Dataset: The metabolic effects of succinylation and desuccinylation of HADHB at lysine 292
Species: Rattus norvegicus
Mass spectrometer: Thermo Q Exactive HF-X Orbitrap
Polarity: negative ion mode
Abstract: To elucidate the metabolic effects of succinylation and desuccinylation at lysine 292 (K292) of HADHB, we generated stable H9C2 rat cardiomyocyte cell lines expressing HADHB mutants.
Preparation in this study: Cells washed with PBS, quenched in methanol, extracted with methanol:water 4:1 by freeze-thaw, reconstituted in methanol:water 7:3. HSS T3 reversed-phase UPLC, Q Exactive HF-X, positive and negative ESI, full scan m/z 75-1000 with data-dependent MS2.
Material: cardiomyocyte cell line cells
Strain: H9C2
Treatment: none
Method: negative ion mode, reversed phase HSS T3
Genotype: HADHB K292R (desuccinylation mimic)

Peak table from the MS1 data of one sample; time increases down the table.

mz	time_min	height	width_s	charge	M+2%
159.9385	6.10	7.2e5	16	-	-
117.0181	6.12	4.3e6	8	-	-
329.2326	6.12	1.8e6	13	-	-
180.0659	6.12	1.1e6	8	-	-
211.0353	6.12	9.9e5	5	-	-
88.0030	6.12	8.7e5	34	-	-
201.1488	6.13	1.8e6	13	-	-
445.1858	6.13	1.0e6	5	-	-
132.9453	6.13	6.6e5	14	-	-
78.9580	6.14	5.0e6	3	-	-
221.1535	6.14	4.5e6	5	-	-
220.1468	6.14	2.6e6	4	-	-
447.1334	6.14	2.1e6	9	1	-
546.2815	6.14	1.4e6	29	-	-
329.1525	6.14	1.3e6	4	-	-
235.1341	6.14	8.8e5	7	-	-
815.5610	6.14	7.0e5	8	-	-
276.0365	6.14	4.2e5	3	-	-
243.1600	6.15	1.7e6	9	-	-
143.0341	6.15	1.4e6	25	-	-
185.0812	6.15	8.9e5	11	-	-
117.0546	6.15	8.6e5	29	-	-
236.9705	6.15	8.2e5	11	-	-
127.0389	6.15	7.6e5	17	-	-
127.0755	6.15	7.3e5	5	-	-
149.0458	6.15	6.7e5	16	-	-
190.9473	6.15	6.6e5	5	-	-
122.0237	6.15	6.6e5	16	-	-
137.8909	6.15	6.0e5	7	-	-
195.1382	6.15	5.7e5	4	-	-
526.2994	6.17	2.0e6	8	1	-
142.0194	6.17	1.4e6	34	-	-
142.0501	6.17	1.0e6	31	-	-
582.3745	6.18	3.1e6	32	1	-
574.3118	6.18	6.8e5	7	-	-
323.1489	6.18	6.3e5	5	-	-
799.5364	6.18	6.1e5	6	-	-
697.3576	6.18	5.8e5	7	-	-
298.1658	6.19	4.2e6	4	-	-
209.1539	6.19	2.5e6	6	-	-
